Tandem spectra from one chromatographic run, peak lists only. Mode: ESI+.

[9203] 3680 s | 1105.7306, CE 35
mass:
1010.9524,999.1478
relative abundance:
392,1000

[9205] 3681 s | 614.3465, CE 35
mass:
605.8847,600.3270,597.5233,596.4626,595.7401,589.5576,577.8240,573.8685,567.4725,551.7624,533.3703,319.2504,280.3264,248.2711
relative abundance:
96,402,330,1000,205,84,164,160,185,106,94,93,127,152

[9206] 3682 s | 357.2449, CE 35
mass:
340.4017,339.4138,338.6960,333.9772,329.2878,321.3950,316.0427,315.3451,314.2031,298.1990,282.7815,274.0736,245.2270,149.1797
relative abundance:
87,1000,771,13,15,97,73,29,49,14,16,13,29,15

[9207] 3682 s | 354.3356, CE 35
mass:
337.4021,336.2655,326.4041,318.2318,313.0468,284.9138
relative abundance:
31,232,1000,14,37,11

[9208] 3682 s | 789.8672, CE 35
mass:
772.0061,765.1060,761.2593,754.9266,753.9451,753.2991,732.0370,728.4438,699.4930,620.5358,569.5225,408.8883,373.4540,311.3487
relative abundance:
740,512,522,562,338,362,672,348,1000,444,347,485,314,471

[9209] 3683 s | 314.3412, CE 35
mass:
305.7160,296.3423,286.3063,278.2861,273.0078,271.0643,265.8713,204.2475
relative abundance:
11,1000,438,11,41,17,13,10

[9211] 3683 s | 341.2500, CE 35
mass:
323.2591,313.3004,312.3810,305.2037,245.2195,217.1240,203.0392,188.9798,175.1022,161.1280,149.0106,147.0863,135.1197,121.1419
relative abundance:
1000,19,53,37,22,17,26,17,15,27,18,18,32,31

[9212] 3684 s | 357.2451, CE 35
mass:
347.7611,339.3286,336.3009,321.3022,315.8897,287.9076,285.1226,263.2755,245.2834,227.1728,199.1667,189.2142,175.0561,163.2059
relative abundance:
12,1000,12,86,70,11,12,30,13,14,11,13,11,12

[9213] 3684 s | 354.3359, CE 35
mass:
337.2859,336.1808,331.0097,318.0744,313.8687,312.9880,310.2357,309.3619,308.3752,284.2300,267.1092,252.2290,244.7482,152.0506
relative abundance:
164,1000,36,55,49,110,59,77,63,35,41,36,56,42

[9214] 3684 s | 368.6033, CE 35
mass:
359.9330,358.8570,351.2366,350.2816,337.3966,333.3325,328.1618,327.3618,322.7144,311.3431,294.0712,273.2444,207.1887,115.9802
relative abundance:
73,71,1000,939,72,204,73,181,118,112,113,70,72,119

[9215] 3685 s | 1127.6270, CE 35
mass:
1113.5536,1110.0283,1109.2217,1096.2471,1092.5171,1070.3596,1060.1641,1052.3757,1027.7120,973.9827,945.2262,855.9449
relative abundance:
980,772,1000,378,495,193,345,813,240,357,290,90

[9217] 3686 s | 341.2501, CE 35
mass:
323.2829,322.3479,312.3865,305.2738,247.2213,245.2122,231.2238,217.0552,161.1060,149.1272,147.0757,135.0927,121.0992,108.9991
relative abundance:
1000,38,54,46,57,17,17,14,19,21,23,36,39,24

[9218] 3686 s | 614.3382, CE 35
mass:
597.5157,596.5591,595.7098,592.6512,587.8174,578.7267,569.9653,568.1355,538.7374,509.5613,462.9659,363.1655,315.9094,307.0992
relative abundance:
433,882,1000,397,408,298,198,240,275,424,488,194,241,234

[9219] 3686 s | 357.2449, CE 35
mass:
339.3208,333.3604,327.7700,323.9794,321.3161,316.1516,314.3710,297.2317,296.3415,245.1494,243.2610,217.1401,213.1200,135.1638
relative abundance:
1000,12,21,11,130,48,34,17,44,32,15,12,12,17

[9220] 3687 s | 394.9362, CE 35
mass:
377.3816,376.2586,353.8210,349.1953,348.2874,337.2482,335.3852,297.2408,266.9099,255.3061,222.9713,187.1569,181.0258,175.1824
relative abundance:
1000,240,55,39,47,28,28,27,32,45,27,30,43,27

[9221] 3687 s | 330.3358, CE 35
mass:
321.3503,313.2678,312.3687,309.3459,289.0535,286.3581,284.2749,270.0946,268.2897,106.1055,102.0393
relative abundance:
25,20,1000,14,61,60,15,19,40,82,60

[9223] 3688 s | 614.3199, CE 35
mass:
605.7680,597.5390,596.5504,595.5272,593.3419,586.0110,578.4664,577.2156,568.4005,567.5444,562.5671,508.3345,499.9994,398.0152
relative abundance:
415,469,1000,688,382,198,487,227,234,624,279,174,234,207

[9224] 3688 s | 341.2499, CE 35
mass:
323.2075,305.3344,295.2610,245.2623,231.1959,217.0872,203.1230,174.8315,161.0951,149.0727,146.8857,134.9805,121.0886,109.0575
relative abundance:
1000,34,12,14,15,13,11,16,21,22,19,23,27,19

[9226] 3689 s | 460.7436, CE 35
mass:
451.8631,443.5444,442.9436,442.1931,439.7293,438.4409,424.2958,420.0360,418.9455,415.4359,414.4214,397.2448,347.0721,258.1989
relative abundance:
90,212,526,1000,122,115,190,84,431,195,332,173,105,89

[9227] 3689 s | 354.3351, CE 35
mass:
340.3803,337.3066,336.3141,327.2539,326.3930,312.6780,284.8501
relative abundance:
16,34,229,16,1000,69,11

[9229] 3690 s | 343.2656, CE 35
mass:
325.3482,307.2495,297.2009,109.0775
relative abundance:
1000,33,17,15

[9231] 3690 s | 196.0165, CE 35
mass:
184.1780,178.0576,177.0256,172.8790,163.0483,154.9308,152.9714,151.9811,151.0324,150.1193,139.1450,138.0026,123.9245,95.0903
relative abundance:
183,143,105,57,35,968,28,55,37,27,176,1000,44,33

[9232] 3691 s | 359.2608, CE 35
mass:
341.3862,323.3174,318.0659,317.2723,316.2584,312.3829,298.3307,286.1575,265.2985,251.2547,209.1018,151.0777,106.0521,102.0406
relative abundance:
1000,73,41,31,12,97,45,24,19,19,14,12,73,17

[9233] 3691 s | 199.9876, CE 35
mass:
182.1317,181.1525,176.9302,158.8662,157.1286,121.1632,114.0304,111.0914,107.9889,97.9842,84.0445,83.1046
relative abundance:
30,13,12,1000,11,12,10,16,10,15,12,13

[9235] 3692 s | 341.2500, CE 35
mass:
325.3242,307.3215,282.3332,269.1603,172.9468
relative abundance:
1000,58,15,11,14

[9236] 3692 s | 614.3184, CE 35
mass:
597.4793,596.5051,595.4402,587.0112,581.5075,577.4655,572.4512,570.5325,464.2220,365.8242,309.1911,307.3740,286.1209,281.8854
relative abundance:
268,1000,282,204,102,155,190,113,97,116,126,156,144,142

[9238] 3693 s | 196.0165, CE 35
mass:
188.2376,179.1279,178.1183,177.1057,168.1177,167.2042,154.9948,153.1613,151.9308,139.1604,138.0440,137.0899,134.9873,106.9736
relative abundance:
33,52,98,133,44,76,1000,44,63,146,738,55,61,37

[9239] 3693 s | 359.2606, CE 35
mass:
341.3683,340.4161,323.3031,322.3925,318.0527,314.3912,313.3643,265.2871,251.1904,106.1142,102.0178
relative abundance:
539,1000,43,12,27,45,15,13,12,34,14

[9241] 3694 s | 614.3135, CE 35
mass:
600.8464,597.3156,596.5414,595.8743,572.3046,569.4733,568.0121,555.1024,554.3521,551.8964,509.2724,410.4153,381.1980,263.1943
relative abundance:
115,146,341,1000,91,146,238,78,96,59,206,64,61,60

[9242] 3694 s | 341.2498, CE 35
mass:
325.3144,323.7248,314.3753,307.2633,247.0259
relative abundance:
1000,23,292,66,15

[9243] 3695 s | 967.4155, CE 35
mass:
950.9589,948.4537,946.9885,931.2223,907.5709,900.7482,880.8874,875.5106,869.6456,847.8798,805.1608,636.6371,432.9739,337.0638
relative abundance:
364,364,481,574,692,1000,493,295,519,304,768,906,695,274

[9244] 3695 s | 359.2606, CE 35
mass:
342.3046,341.3280,323.2706,318.0172,313.3624,301.2502,296.3210,289.0383,286.3515,271.2456,251.2388,227.2564,106.0761,102.0646
relative abundance:
17,1000,106,18,17,17,67,11,16,15,46,15,66,18

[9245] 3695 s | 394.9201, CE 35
mass:
377.9172,377.2895,376.4221,372.0295,359.1920,353.3575,352.2633,348.8711,336.1077,323.2470,313.3839,297.2371,179.0971,167.1618
relative abundance:
35,1000,239,29,53,29,24,76,25,23,30,27,22,22

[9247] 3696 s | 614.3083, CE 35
mass:
597.4662,596.3366,595.7186,592.2534,591.3320,578.2073,573.1080,568.0617,509.3510,479.2833,386.3547,374.0381,313.3019,271.8107
relative abundance:
460,1000,601,210,100,212,279,153,103,98,99,113,224,113

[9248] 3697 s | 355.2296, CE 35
mass:
346.2971,337.2686,336.4116,326.3848,319.1469,313.9887,313.3188,309.1921,297.3489,293.3338,268.1777,266.9246,261.3094,241.1102
relative abundance:
15,744,155,1000,48,164,20,20,16,13,12,34,24,19

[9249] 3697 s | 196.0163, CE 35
mass:
184.1124,178.9860,178.0675,177.1027,166.1046,154.8793,152.9513,151.9719,151.0110,138.9703,138.0655,135.1687,112.8536,83.0908
relative abundance:
149,58,98,59,33,1000,48,153,38,86,824,28,26,31

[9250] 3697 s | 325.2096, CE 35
mass:
307.3612,284.0034,279.1898,269.1740,268.2007,247.2664,213.2195,212.1464,209.0838,183.0047,181.0828,173.0473,123.1318,109.0078
relative abundance:
181,13,24,1000,764,39,24,29,13,15,14,11,11,15

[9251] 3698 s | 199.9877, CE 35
mass:
182.0926,180.9933,176.8318,163.0032,158.9198,157.0930,142.9244,115.0878,97.9635,96.9651,96.0142
relative abundance:
39,20,11,10,1000,17,10,11,13,14,19

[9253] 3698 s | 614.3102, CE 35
mass:
598.5912,597.6072,596.8231,595.9323,578.7044,576.8191,568.7062,557.2538,535.6483,503.6719,479.0385,468.4086,358.7839,308.3124
relative abundance:
125,230,245,1000,135,97,208,92,129,147,142,104,143,115

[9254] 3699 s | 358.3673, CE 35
mass:
340.3506,316.9865,312.2407,275.0273,106.0048,101.9717
relative abundance:
1000,30,32,20,31,10

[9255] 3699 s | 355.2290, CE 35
mass:
343.6594,337.3332,324.8794,319.2591,313.9219,311.6803,309.2301,267.0685,261.2012,255.2899,225.2314,206.8866,132.8773
relative abundance:
11,1000,11,52,228,16,24,52,22,15,25,11,17

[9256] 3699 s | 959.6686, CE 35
mass:
950.0805,947.4799,941.2554,940.3884,923.1871,922.2136,920.5189,914.1723,892.8967,878.0388,843.0562,828.8439,611.7491,508.4037
relative abundance:
180,367,507,549,1000,408,443,450,292,260,487,285,755,289

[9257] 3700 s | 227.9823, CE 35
mass:
213.1759,211.1843,210.1044,208.9290,207.1922,204.1442,200.2045,197.0413,186.9576,172.1714,166.1512,128.9973,103.8737,81.1136
relative abundance:
18,57,136,34,53,49,24,23,1000,30,21,19,16,17

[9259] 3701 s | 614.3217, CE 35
mass:
597.1107,596.2529,595.3422,592.3035,586.3401,578.4600,576.0280,569.7645,569.0936,566.8469,543.8668,364.1717,250.0705,211.1889
relative abundance:
516,1000,280,100,222,246,91,85,95,163,120,82,79,76

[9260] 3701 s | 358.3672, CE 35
mass:
339.6859,334.7556,323.3796,322.3212,316.8543,303.2798,287.2678,274.9609,273.9389,268.2494,255.1583,202.2069,106.1146,101.9623
relative abundance:
1000,51,42,182,602,64,68,294,65,66,53,52,277,53

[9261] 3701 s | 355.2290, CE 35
mass:
346.6611,337.3014,336.3127,331.8191,326.3815,319.3610,313.7760,309.0452,297.1993,284.9886,261.2611,243.2725,240.9975,239.2869
relative abundance:
18,884,153,28,1000,39,169,42,26,15,28,42,13,14

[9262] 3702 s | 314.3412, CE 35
mass:
302.9111,297.0715,296.3328,286.3583,272.9824,268.2729,254.1183,204.9483
relative abundance:
12,17,1000,448,80,35,12,10

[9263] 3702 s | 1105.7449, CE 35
mass:
1088.4709,1051.4874,1026.3628,971.5948,749.6968
relative abundance:
211,549,1000,317,182

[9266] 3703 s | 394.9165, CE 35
mass:
377.4009,375.7155,374.4563,367.2230,359.3549,335.2206,314.9944,293.1713,283.3167,268.2982,253.1437,187.1177,167.1331,159.1544
relative abundance:
1000,41,27,44,45,46,37,33,42,36,46,28,117,33

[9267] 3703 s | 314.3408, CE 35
mass:
305.2602,297.3091,296.3496,273.0226,272.1285,270.8089,268.1959
relative abundance:
21,15,1000,59,19,14,31

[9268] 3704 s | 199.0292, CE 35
mass:
181.1717,157.9098,121.0894,111.0583,106.9553,100.0325,97.0366,94.9250,93.0859,86.0734,83.0238,80.9921,79.0046,68.9565
relative abundance:
135,1000,179,180,227,173,358,187,142,118,327,222,102,165

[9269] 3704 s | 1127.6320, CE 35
mass:
1109.5477,1097.2880,1090.9370,960.5226,895.0562,477.4055
relative abundance:
372,792,1000,911,605,292

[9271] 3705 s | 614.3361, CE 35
mass:
605.1200,602.0914,597.3896,596.5125,595.9075,595.2628,568.0316,561.4632,556.1976,553.6715,544.1935,441.1743,352.0011,182.0197
relative abundance:
618,239,471,903,875,1000,248,235,269,409,233,213,511,198

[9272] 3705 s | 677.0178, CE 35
mass:
660.8495,658.6893,657.6929,651.6743,641.7592,640.6959,632.6537,625.8716,612.5307,573.3824,535.2379,509.4129,411.2274,249.3123
relative abundance:
218,1000,508,268,569,374,271,180,213,175,429,194,545,359

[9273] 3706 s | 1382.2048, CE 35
mass:
1364.2537,1291.3247,1260.8220,1164.7449,1047.1121
relative abundance:
1000,968,542,499,540

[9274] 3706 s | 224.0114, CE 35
mass:
210.0356,209.0059,208.1393,207.0510,205.1704,200.8513,182.9809,180.0969,177.2180,163.1076,154.1280,153.0822,152.0202,116.9803
relative abundance:
43,48,302,359,55,58,1000,17,14,21,16,91,28,15

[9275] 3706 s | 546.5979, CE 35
mass:
536.6874,530.5743,529.2265,528.1572,515.6900,511.3273,510.0988,505.1569,503.3917,490.9529,471.0557,432.3978,309.2375,293.0894
relative abundance:
133,60,1000,341,98,83,155,97,94,69,114,61,121,78

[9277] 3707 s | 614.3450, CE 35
mass:
605.5164,604.7058,597.4125,596.3049,595.4407,591.6800,568.0985,529.2509,474.2017,430.6541,423.4968,419.3790,314.2129,288.1839
relative abundance:
197,155,611,938,1000,136,228,198,146,258,361,259,147,160

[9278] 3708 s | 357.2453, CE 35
mass:
348.1391,340.4233,339.3297,338.3959,328.3027,321.3526,315.9718,314.9886,314.1235,297.3333,296.2891,273.3134,263.2225,245.1745
relative abundance:
17,80,1000,406,34,123,54,27,34,25,33,17,34,33

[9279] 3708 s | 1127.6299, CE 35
mass:
1127.6261,1109.2052,1081.6218,1072.5601,1064.6216,931.1349,699.2043
relative abundance:
204,799,368,224,1000,927,223

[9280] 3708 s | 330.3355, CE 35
mass:
320.7384,313.3177,312.3457,298.3137,289.2532,286.3421,284.3291,268.3271,105.9864,102.0312
relative abundance:
12,37,1000,11,19,53,39,42,31,38

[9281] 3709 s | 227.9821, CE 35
mass:
213.1124,211.0737,210.0602,207.1501,200.2170,192.2361,186.9874,175.1891,171.1994,156.0375,139.9287,108.9692,71.0671,69.0191
relative abundance:
23,125,196,35,26,57,1000,48,66,42,31,51,21,23

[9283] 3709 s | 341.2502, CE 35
mass:
323.2440,313.3199,312.3799,305.2930,299.2897,245.2710,231.2322,175.0267,149.1245,146.9482,135.0539,132.9786,121.0501,109.0670
relative abundance:
1000,22,49,30,19,16,20,16,24,24,30,16,23,19

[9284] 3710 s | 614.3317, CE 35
mass:
597.1716,596.2854,591.3506,590.7297,583.0349,568.5743,567.6797,554.7087,525.4551,521.6723,400.9584,333.9007,309.1427,227.1249
relative abundance:
629,1000,290,180,261,167,276,173,190,230,162,178,162,181

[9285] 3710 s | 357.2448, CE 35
mass:
339.3559,333.7431,321.2201,315.9064,315.2653,303.3092,282.9738,272.7892,263.1784,221.1221,177.1392,175.1219,171.1909,133.0522
relative abundance:
1000,14,87,43,14,16,20,12,19,12,14,12,12,17

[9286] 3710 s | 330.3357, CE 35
mass:
313.2287,312.3866,306.7150,301.0363,289.1877,287.3597,240.0563,206.2189,106.0828,102.0657
relative abundance:
58,1000,16,15,33,18,17,11,70,36

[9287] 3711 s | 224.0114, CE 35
mass:
210.0307,209.1499,208.0809,207.0571,205.1435,200.9748,182.9070,181.2283,167.0626,165.1080,163.1756,155.0398,153.0482,152.0152
relative abundance:
55,55,298,347,125,101,1000,31,23,33,24,19,61,47

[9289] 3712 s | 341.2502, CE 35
mass:
323.2661,313.3502,299.2455,298.3636,247.2451,245.2803,217.2184,189.1429,161.0158,149.1128,147.0051,134.9621,121.1155,109.0121
relative abundance:
1000,17,12,13,44,13,17,24,13,28,30,22,35,17

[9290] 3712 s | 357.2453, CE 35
mass:
339.3083,329.3716,328.3380,321.2384,315.9386,315.2920,314.2295,303.3067,297.1854,296.3093,263.2301,245.2681,227.1773,174.9905
relative abundance:
1000,17,46,110,59,26,33,13,19,41,27,26,12,13

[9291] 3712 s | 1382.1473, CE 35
mass:
1337.8236,1317.7305,1301.5039,1014.0350,929.8875
relative abundance:
297,1000,143,122,135

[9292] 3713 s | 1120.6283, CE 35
mass:
1111.6399,1102.3547,1075.3235,989.8152,890.3768,888.3004,843.9883,798.2931,730.6536,667.3859,551.2948,359.2551
relative abundance:
716,1000,670,379,342,461,216,389,667,274,180,145

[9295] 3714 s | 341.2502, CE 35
mass:
341.2513,323.2492,313.2789,312.3214,305.2559,299.2667,247.2968,231.1707,217.1168,161.0438,147.0435,135.1255,121.1220,109.0564
relative abundance:
16,1000,31,47,31,16,47,23,18,21,28,32,31,18

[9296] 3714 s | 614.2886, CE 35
mass:
602.2545,597.3991,596.5488,595.7387,587.9427,578.8000,567.8968,535.8129,471.8933,464.2675,453.3428,404.0643,307.1602,285.2058
relative abundance:
263,911,925,1000,402,494,275,421,247,206,213,269,383,203

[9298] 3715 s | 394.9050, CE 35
mass:
377.3083,376.3642,363.7807,358.7053,349.3000,311.2292,297.3615,293.1152,283.2382,265.1935,253.2657,249.2119,237.1844,205.0737
relative abundance:
1000,432,36,51,27,26,37,30,43,28,56,28,28,28

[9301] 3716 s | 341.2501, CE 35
mass:
325.2919,307.2604,297.3550,296.3140,282.3402,247.2361
relative abundance:
1000,39,13,11,20,21

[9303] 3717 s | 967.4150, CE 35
mass:
950.7170,949.5646,948.7398,942.3141,938.6890,931.0299,929.1570,921.2503,916.6060,866.9819,855.7998,851.2067,791.7032,525.1179
relative abundance:
69,1000,386,271,294,111,127,113,64,539,439,178,131,105

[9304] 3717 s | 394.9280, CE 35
mass:
385.7359,383.0672,377.3195,375.7032,366.9579,349.2339,348.4027,335.1476,323.1715,293.2778,223.2359,167.1457,159.0333,145.0489
relative abundance:
52,31,1000,50,49,44,32,38,35,32,40,42,36,28

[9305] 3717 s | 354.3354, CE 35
mass:
342.4018,337.3611,336.3030,331.1687,327.0425,319.3986,318.3099,313.1414,312.1756,310.3741,309.3118,294.2452,265.3067,157.0987
relative abundance:
27,113,1000,81,39,36,63,222,24,61,31,37,25,26

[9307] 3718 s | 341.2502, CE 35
mass:
325.3317,311.2344,307.2272,302.1621,301.2759,247.2228
relative abundance:
1000,12,34,13,11,16

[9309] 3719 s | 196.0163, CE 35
mass:
180.9261,178.1049,177.1221,172.8942,168.1996,154.8755,153.1269,152.0446,149.0207,139.0255,138.0809,133.0355,124.0697,86.1105
relative abundance:
52,123,199,62,46,1000,36,72,72,153,921,37,66,45

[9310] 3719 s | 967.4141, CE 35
mass:
949.5854,940.7153,910.8097,904.0377,885.6243,881.8006,849.0463,799.9081,736.0016,694.5610,525.3403,498.4075,483.9730,453.3004
relative abundance:
1000,287,162,332,192,128,179,175,273,155,198,104,523,137

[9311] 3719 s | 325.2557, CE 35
mass:
307.1951,301.7943,289.3300,284.0591,283.2960,279.2610,269.1942,268.1877,213.1467,209.1413,184.9585,183.2115,122.9863,94.9628
relative abundance:
193,16,24,23,11,20,1000,270,34,10,22,14,14,14

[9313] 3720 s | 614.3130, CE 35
mass:
597.4291,596.3579,595.5488,587.8109,584.4248,578.2759,572.5001,540.3503,525.3820,522.1394,521.4263,495.4672,363.1078,345.1866
relative abundance:
219,1000,333,71,58,100,69,139,60,104,171,88,73,83

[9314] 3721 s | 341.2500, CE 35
mass:
325.3493,307.2072
relative abundance:
1000,41

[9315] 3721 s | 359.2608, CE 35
mass:
341.3589,340.4116,323.3061,318.0177,313.3425,105.9907,102.0625
relative abundance:
633,1000,64,32,16,37,18

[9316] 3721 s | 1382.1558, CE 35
mass:
1367.0131,1363.8669
relative abundance:
1000,569

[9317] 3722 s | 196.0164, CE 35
mass:
178.1702,177.0858,172.9030,163.1109,154.8804,153.1618,152.0199,151.1196,139.0838,138.0790,135.1034,133.0761,123.9981,110.0270
relative abundance:
174,139,61,27,1000,37,126,97,181,759,30,37,81,42

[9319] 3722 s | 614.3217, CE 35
mass:
605.0526,597.4267,596.3402,595.3422,578.2974,576.0358,568.4025,555.3680,521.0460,487.3439,463.3950,459.5077,373.9580,265.2757
relative abundance:
326,728,1000,301,162,162,230,227,252,291,224,241,170,211

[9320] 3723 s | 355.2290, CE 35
mass:
348.9835,337.3053,331.8343,331.2180,319.3128,313.8542,309.1837,301.2252,295.2104,285.1271,267.0291,235.1235,175.1196,173.0815
relative abundance:
11,1000,11,20,49,242,14,17,17,20,31,12,18,19

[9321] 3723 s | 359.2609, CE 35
mass:
341.3602,323.3820,322.3790,318.0109,315.3388,313.3431,312.3203,299.3703,255.2626,251.3146,165.0985,121.1052,106.1276,102.1155
relative abundance:
1000,93,12,21,33,46,71,21,18,30,11,12,91,28

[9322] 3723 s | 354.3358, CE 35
mass:
345.2690,337.3624,336.2720,330.9316,326.3740,318.2053,313.2509,310.3848,309.3352,267.0080
relative abundance:
12,47,239,14,1000,11,46,12,13,16

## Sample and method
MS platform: LTQ-FT (Thermo Fisher Scientific)
This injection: blank injection
Title: LC-MS analysis of parsley
